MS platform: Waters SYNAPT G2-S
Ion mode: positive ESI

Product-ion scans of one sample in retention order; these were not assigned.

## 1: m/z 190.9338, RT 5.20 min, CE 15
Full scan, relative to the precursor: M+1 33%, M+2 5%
189.0702	22
187.8790	27
152.0180	72
150.9182	25
135.0444	16
132.9039	15
113.9671	18
107.0480	100
92.0514	33
79.0558	17

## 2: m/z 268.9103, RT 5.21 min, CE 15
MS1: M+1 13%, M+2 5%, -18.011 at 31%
257.8287	18
246.2271	16
239.9706	17
227.8966	22
216.9390	56
210.8824	100
210.8756	32
203.8979	21
200.0183	17
198.9074	24
192.8680	16
188.8637	25
185.8820	19
173.8700	18
172.8743	29
167.9155	47
167.8736	23
155.8605	38
152.9840	41
148.9254	34
134.0438	34
132.9075	28
124.8992	30
111.9977	44
98.9754	17

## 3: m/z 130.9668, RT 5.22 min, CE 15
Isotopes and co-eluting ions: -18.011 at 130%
119.0516	62
98.9615	100
86.1598	44
55.8572	88

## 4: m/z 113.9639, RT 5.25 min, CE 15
108.3981	40
102.8949	53
94.6281	94
56.3540	100

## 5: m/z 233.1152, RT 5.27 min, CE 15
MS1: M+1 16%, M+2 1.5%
226.1624	6
208.9503	12
201.8279	4
195.9063	4
194.9537	5
191.9430	6
190.9319	7
173.9333	10
173.0726	4
168.9241	6
168.8206	4
167.9215	4
167.9162	15
151.9267	11
151.9167	4
151.9108	5
150.9145	68
149.9076	45
147.9105	7
145.0169	6
138.9673	6
133.9148	5
133.9108	13
133.8999	6
132.9041	100
131.9177	7
130.9101	11
119.0291	5

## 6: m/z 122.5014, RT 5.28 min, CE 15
122.0964	100

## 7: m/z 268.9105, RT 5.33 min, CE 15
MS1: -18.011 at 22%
249.2191	42
226.9142	31
214.8867	54
210.8832	24
206.8364	52
205.8616	33
200.9268	49
191.0859	22
190.8716	24
186.8870	39
180.9226	21
179.9957	72
170.8663	55
167.9216	37
167.9160	39
156.8908	73
156.8605	22
149.9097	24
148.9205	100
133.9263	25
133.9001	55
132.9024	46
120.9514	33
62.9924	36

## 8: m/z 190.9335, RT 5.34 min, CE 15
147.0950	43
135.0416	100
133.9176	36
132.9030	63
110.9752	43
107.0472	32
105.0676	36

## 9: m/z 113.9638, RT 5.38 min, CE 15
107.0160	100
79.1080	72
79.0774	100
73.9987	51
72.0445	51
54.0819	69

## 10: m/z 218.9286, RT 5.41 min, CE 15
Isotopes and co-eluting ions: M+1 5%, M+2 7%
204.8524	33
173.9536	37
151.9200	33
151.0413	53
150.9135	37
146.0695	35
144.9377	69
139.0961	65
132.1507	33
120.9546	56
118.9216	91
98.9781	100

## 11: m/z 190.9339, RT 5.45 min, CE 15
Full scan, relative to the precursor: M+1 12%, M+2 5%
179.1909	70
178.0831	70
135.0466	74
116.9752	100

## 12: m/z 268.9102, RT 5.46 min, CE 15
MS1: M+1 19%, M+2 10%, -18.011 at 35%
212.9535	35
212.8771	20
210.8804	100
208.8633	14
204.8322	20
196.8876	29
188.0706	17
185.9280	20
180.9165	17
166.9373	9
166.9322	22
155.8606	22
153.8643	17
149.9060	13
109.9806	21

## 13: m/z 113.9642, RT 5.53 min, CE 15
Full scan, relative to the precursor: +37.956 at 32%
74.9362	100

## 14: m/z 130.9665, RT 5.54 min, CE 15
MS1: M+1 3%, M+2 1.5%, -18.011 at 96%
114.3124	100
69.6762	100

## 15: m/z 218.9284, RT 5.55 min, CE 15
207.2446	56
201.0655	48
199.9290	50
191.9418	38
179.0885	38
177.8970	46
177.0863	38
162.9165	44
160.9146	38
152.9277	44
132.9079	73
128.0622	40
120.9559	46
115.0552	100
92.0115	31

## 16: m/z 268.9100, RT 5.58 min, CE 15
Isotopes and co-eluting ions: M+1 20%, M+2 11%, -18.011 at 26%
260.7759	14
233.8602	16
232.8272	57
226.9273	13
212.9219	34
212.0537	22
210.8811	48
208.0696	15
206.0009	13
200.1924	33
198.9300	15
193.8724	13
180.8315	17
171.8568	18
169.8786	25
166.9555	13
157.8899	18
156.8908	18
155.8655	14
150.9229	14
150.9180	34
149.9041	29
141.9057	16
141.8728	22
139.8652	14
138.0029	26
132.9026	100
129.8883	13

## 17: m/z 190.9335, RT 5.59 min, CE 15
187.1289	36
171.8385	45
135.0451	76
135.0409	44
132.9052	17
132.9010	100
108.0818	41
107.9594	58
105.9567	41

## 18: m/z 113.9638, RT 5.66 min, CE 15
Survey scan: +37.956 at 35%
91.2987	100
67.4719	25
62.7878	21

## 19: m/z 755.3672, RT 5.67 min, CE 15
747.6937	61
711.3381	34
693.0891	97
665.9838	42
605.9902	32
600.6755	38
596.4855	46
570.2288	100
565.8733	55
536.6671	61
532.2932	31
445.9834	32
429.2128	35
390.2030	45
385.2981	39
384.9410	35
367.4521	54
340.1340	30
336.3383	45
308.1523	59
306.7731	35
305.7901	35
221.1737	37
167.0804	45
130.8548	65
127.9659	96
127.0504	52
110.0746	66

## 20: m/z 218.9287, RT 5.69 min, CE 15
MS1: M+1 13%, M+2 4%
204.0778	85
192.9490	55
191.0151	55
177.0513	70
172.8550	52
152.1476	55
152.0861	38
143.0737	100
131.9169	40
129.0643	70
120.9564	22
120.9525	78
120.0854	67
111.8927	45
93.0567	48

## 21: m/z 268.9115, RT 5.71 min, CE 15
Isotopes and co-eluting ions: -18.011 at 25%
253.2981	67
251.0360	40
250.1261	60
245.8661	40
242.7948	62
242.0317	49
236.7668	49
232.2853	87
232.0273	51
231.9716	93
214.8898	60
212.8380	40
210.9704	85
210.8736	44
209.8768	47
209.1963	53
182.0472	49
175.9247	58
174.0338	44
153.8675	51
137.8715	42
136.0268	38
135.9840	58
114.0852	100
113.0197	75
86.9048	41
78.0169	44
67.8905	54

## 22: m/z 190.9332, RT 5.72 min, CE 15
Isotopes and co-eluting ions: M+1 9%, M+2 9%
186.2140	38
172.8690	21
164.0198	21
150.9191	34
149.0819	15
136.0475	21
135.0460	100
133.1638	17
132.9058	23
132.9007	14
107.0483	21
105.1245	20

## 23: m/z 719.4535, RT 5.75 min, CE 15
703.5959	82
688.3817	74
678.7005	55
636.0189	61
619.4440	74
602.7920	50
575.6329	63
566.0148	87
557.2719	68
556.3757	42
553.8049	89
547.6481	47
539.3095	50
527.6598	63
515.8890	74
481.6545	76
464.2606	42
463.3217	63
426.7705	55
386.6794	50
380.1959	100
369.8802	61
360.7787	53
357.1774	50
309.2022	47
272.0892	79
211.1261	58
98.0061	60

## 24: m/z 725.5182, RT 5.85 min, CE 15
722.0707	35
715.1809	43
714.6884	35
714.5367	66
714.3621	74
709.1979	100
707.6805	44
703.8495	32
694.6617	43
688.7373	41
644.0860	42
643.3214	46
640.8231	56
633.4203	35
604.9093	38
591.0430	32
578.6075	35
543.4865	41
412.8554	44
410.7155	37
399.2503	41
362.7951	43
357.7357	30
356.8323	32
322.0037	31
256.9467	44
128.0594	30
120.9520	32

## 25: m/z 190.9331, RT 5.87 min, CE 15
186.8006	75
167.9190	87
137.0952	58
135.0445	64
134.0974	47
132.9074	65
122.9681	27
118.9184	27
118.0634	33
112.9792	33
110.0742	60
107.0506	100
93.0012	40

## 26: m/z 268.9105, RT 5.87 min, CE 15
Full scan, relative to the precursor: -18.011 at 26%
249.9653	27
231.8434	31
228.1073	65
212.9445	37
210.8808	63
192.8705	46
176.9004	31
173.8680	54
156.0435	36
155.9525	50
155.8628	65
153.8638	29
149.9258	38
149.9050	44
144.0423	38
140.1120	100
139.0450	38
131.8807	27
130.9093	37
97.9683	31
89.0216	98

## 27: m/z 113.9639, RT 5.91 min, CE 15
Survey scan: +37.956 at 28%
104.9557	13
99.1508	15
98.3426	18
81.5061	39
54.6927	100
52.3588	10

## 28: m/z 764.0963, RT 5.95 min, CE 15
735.9604	100
699.6930	35
687.3456	43
683.2515	34
663.5958	43
657.1549	56
638.6422	29
635.6689	55
635.0849	62
631.0768	32
613.3361	64
573.2811	27
563.1430	59
515.2280	29
462.2404	35
461.7473	31
453.7746	50
394.1925	27
325.1186	31
323.1710	35
315.1122	29
285.1551	43
244.0960	36
241.1078	32
182.8709	38
152.1102	39
141.0618	40
84.0455	62

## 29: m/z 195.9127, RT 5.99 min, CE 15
180.0758	24
175.9629	21
167.0782	13
167.0740	44
160.1184	26
147.8826	68
138.9542	20
136.0445	21
135.0468	28
115.9636	27
113.9630	100
113.9583	21
96.9975	28
88.9584	65
72.9373	87

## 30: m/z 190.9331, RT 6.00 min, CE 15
168.9285	100
156.0422	91
135.0824	42
135.0447	75
135.0409	78
132.0802	42
107.9689	67
84.0551	63

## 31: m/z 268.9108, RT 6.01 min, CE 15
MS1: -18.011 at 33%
231.0843	45
230.8886	42
210.8805	100
208.8630	34
203.0942	31
200.9493	25
187.8819	29
186.0141	42
179.0876	29
176.9057	43
167.9198	23
155.8592	22
155.0350	38
150.9140	58
148.9223	23
144.9009	37
138.8926	29
137.0639	77
132.9047	88
130.9237	25
122.9461	37
92.0550	26
72.9367	43

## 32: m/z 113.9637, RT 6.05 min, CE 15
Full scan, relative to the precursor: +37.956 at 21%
91.2267	100
86.6194	15

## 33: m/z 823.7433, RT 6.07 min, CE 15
822.2028	100
817.6223	56
814.8948	34
808.5949	31
800.8840	31
800.4368	28
792.4140	28
791.4054	39
779.7885	61
778.3777	43
764.3751	30
761.0000	34
756.3913	34
752.7028	68
723.1349	41
715.3228	29
663.6486	39
635.3324	55
559.2717	45
559.2621	44
533.5953	41
529.7986	29
464.4867	34
442.2563	31
287.1426	32
184.0716	31
136.0750	28
130.0646	37

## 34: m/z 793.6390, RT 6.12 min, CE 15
793.6294	34
792.0746	64
791.9723	48
791.8615	100
791.8433	39
791.7571	64
790.6201	48
790.5359	92
790.5170	42
790.4014	51
789.9523	36
789.8423	56
788.5276	34
785.9440	47
777.8004	56
774.3785	39
773.2742	35
765.4071	34
764.8652	41
721.2531	41
693.4540	38
690.5056	30
641.8537	35
634.8243	48
579.5844	57
360.0907	32
129.1019	31
110.0701	51

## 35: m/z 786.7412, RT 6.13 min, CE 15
777.2125	24
775.3547	20
767.3243	15
760.3007	43
745.3922	16
725.8323	17
705.8639	16
705.3377	25
683.0450	25
675.0237	20
662.2222	17
615.2546	17
558.9933	15
508.2419	14
472.7083	17
394.9422	19
392.1603	16
387.8821	14
369.0006	28
275.7996	14
212.9161	22
199.1384	14
184.0747	100
184.0702	33
125.0012	21
87.0569	15
86.0962	36
73.9487	14

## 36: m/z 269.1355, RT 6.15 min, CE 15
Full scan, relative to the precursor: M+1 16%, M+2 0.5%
269.1334	100
234.1266	30
216.9416	26
202.0979	18
198.1281	21
192.8725	20
182.9208	28
180.9191	25
175.8985	19
169.1912	34
167.9219	20
148.9230	32
148.9105	58
143.0758	16
133.9050	34
133.0002	23
130.9086	17
122.0599	28
111.9006	25

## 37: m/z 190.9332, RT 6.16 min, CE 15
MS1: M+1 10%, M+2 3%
149.9057	36
135.0426	46
132.9038	100
119.0854	28
112.9536	28
107.0473	78
99.0447	38
98.9904	46

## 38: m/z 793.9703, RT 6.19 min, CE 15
792.3939	49
792.0637	48
791.9773	81
790.8656	31
789.2294	44
783.2120	59
780.2084	48
777.3102	69
750.3786	48
746.5591	70
739.9549	78
736.6082	93
716.7225	32
716.1548	68
698.0450	41
688.3691	100
639.2152	33
623.7664	38
618.9300	33
582.6223	31
540.4545	35
538.7533	35
514.7615	32
499.2809	32
370.1722	44
142.1236	29
112.0877	46
110.0716	55

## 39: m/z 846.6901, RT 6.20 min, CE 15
843.6676	72
842.7802	57
842.4323	34
836.9639	38
828.6700	36
823.1455	33
821.6119	34
820.3422	59
817.9160	41
815.4420	54
808.0049	39
807.1377	39
804.5745	37
803.1057	67
791.4132	47
790.6683	47
778.9172	51
764.7301	42
737.5002	42
729.2672	54
723.4833	33
721.5068	32
240.1343	33
136.0760	75
120.0807	88
110.0714	100
86.0968	69
84.0810	42

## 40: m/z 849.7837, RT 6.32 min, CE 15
849.7892	45
848.1487	47
847.8564	79
845.5074	45
844.2066	45
840.6447	86
838.1926	53
838.0053	72
810.6124	48
800.2974	47
784.6076	50
775.8118	54
762.3706	51
739.1696	58
724.3567	57
718.9748	62
563.4177	55
322.1381	100
161.8041	51
138.0712	89
136.0771	50
105.0464	45
98.9819	51
90.9376	60
86.0960	48
75.8812	57
70.9280	83
66.0280	71

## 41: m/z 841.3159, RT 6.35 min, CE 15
834.7719	50
813.8870	78
810.7089	98
805.7228	61
790.4109	69
784.9190	50
780.8273	53
773.5471	100
748.4462	46
740.3430	47
702.5109	72
687.0374	74
662.8210	68
657.5106	54
623.5022	87
569.1730	59
479.2662	62
468.2368	54
359.6613	90
341.2192	54
300.1105	66
208.0593	50
184.0728	78
128.1043	48
120.0828	65
120.0792	75
110.0707	63
84.0803	52

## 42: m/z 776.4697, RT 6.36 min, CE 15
759.3849	64
758.3853	75
754.8105	52
750.9731	87
749.2584	56
746.9380	46
744.9443	43
724.1222	52
721.9122	42
716.4330	46
711.7731	95
697.5381	71
681.0195	49
638.2849	42
631.8436	88
626.5557	73
566.3337	43
533.7565	63
478.2052	51
457.0462	45
408.4217	42
354.3753	56
241.1312	65
202.0845	52
138.0923	40
129.0659	58
111.0927	41
84.0452	100

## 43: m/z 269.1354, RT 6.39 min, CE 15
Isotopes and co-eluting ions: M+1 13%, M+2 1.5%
249.7711	32
231.9161	21
231.1041	20
229.9158	100
228.9001	24
214.9204	36
210.8840	35
189.9415	23
189.9374	29
187.9446	39
186.8854	47
184.1009	17
180.9414	24
171.9435	38
171.9356	30
166.9307	23
165.9780	73
155.8609	16
145.9681	24
140.9810	25
138.9661	16
121.0987	32
116.9652	17
112.9184	20
103.0544	19
103.0380	30
97.9682	17
72.0434	38

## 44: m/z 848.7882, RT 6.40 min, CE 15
846.9048	38
844.5436	91
839.9914	49
838.6884	42
838.2859	65
813.2654	34
812.9088	70
811.6208	37
807.3145	56
805.0627	35
800.0550	47
795.9444	35
782.9746	67
771.9919	50
768.0020	46
767.8643	45
760.1317	39
734.1165	32
690.1095	52
688.3508	37
661.5419	66
651.3217	36
616.2833	35
583.2866	31
274.1675	52
240.1346	33
136.0756	100
110.0706	61

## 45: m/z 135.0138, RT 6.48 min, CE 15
119.5546	72
109.0113	33
96.9612	100
91.0419	51
56.6321	61

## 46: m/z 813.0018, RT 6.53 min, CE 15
807.4113	10
790.1251	4
782.2025	8
779.6707	5
776.5361	5
762.3860	4
760.2365	20
759.2347	9
737.5941	7
707.3660	7
706.2662	4
680.6660	4
669.3177	4
667.8536	4
441.4519	5
417.1961	4
411.9097	5
190.9207	8
186.0851	5
186.0796	4
185.0737	4
184.0740	100
179.9696	27
143.0832	4
131.0474	4
129.1027	7
125.0015	11
86.0967	15

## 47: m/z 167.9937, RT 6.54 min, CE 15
167.9926	78
138.0129	18
137.0249	17
136.0222	43
135.0685	23
135.0123	100
134.0040	37
130.9659	16
128.0650	27
124.0235	10
124.0183	43
122.8405	23
118.8473	45
112.9595	24
110.0172	25
109.0104	21
93.0554	19
89.9380	15
80.0483	34

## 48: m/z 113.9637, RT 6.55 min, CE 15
89.3806	100

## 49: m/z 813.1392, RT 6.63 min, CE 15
811.5874	3
811.4137	4
810.7431	3
786.0678	8
782.2737	4
777.3959	5
775.1378	4
758.6764	12
747.3358	3
725.3973	4
694.4926	7
693.7879	3
691.5059	4
687.8580	3
658.0443	5
635.6915	3
632.0730	3
614.7218	3
435.1841	3
376.1992	3
330.3685	4
185.0766	10
184.0735	100
136.0768	3
125.0001	7
86.0970	10
84.0808	4
60.0814	3

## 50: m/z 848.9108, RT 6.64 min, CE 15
845.2449	27
832.3556	29
827.7111	36
824.9006	22
815.7114	56
806.3911	31
800.1005	18
799.6802	22
784.6832	34
777.2197	35
776.6169	24
762.1857	18
754.9728	21
744.1085	25
727.3231	19
695.6702	18
691.3235	30
685.0376	28
641.4267	100
624.3027	28
623.3145	31
609.0675	21
467.0186	21
445.2751	23
432.6823	37
195.0764	29
93.0454	19
84.0452	52

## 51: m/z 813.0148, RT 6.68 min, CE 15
803.4001	3
775.3689	2
766.7390	2
756.4357	4
752.8607	2
742.7621	4
741.8130	2
718.9570	3
710.3165	2
671.6646	3
671.2849	3
661.8395	3
643.8750	4
543.3345	2
518.1798	2
415.8074	3
309.3644	2
187.0948	2
185.0791	5
185.0741	6
184.1373	2
184.0736	100
129.1017	3
124.9970	3
98.9861	3
86.0959	8
84.0805	3
84.0438	2
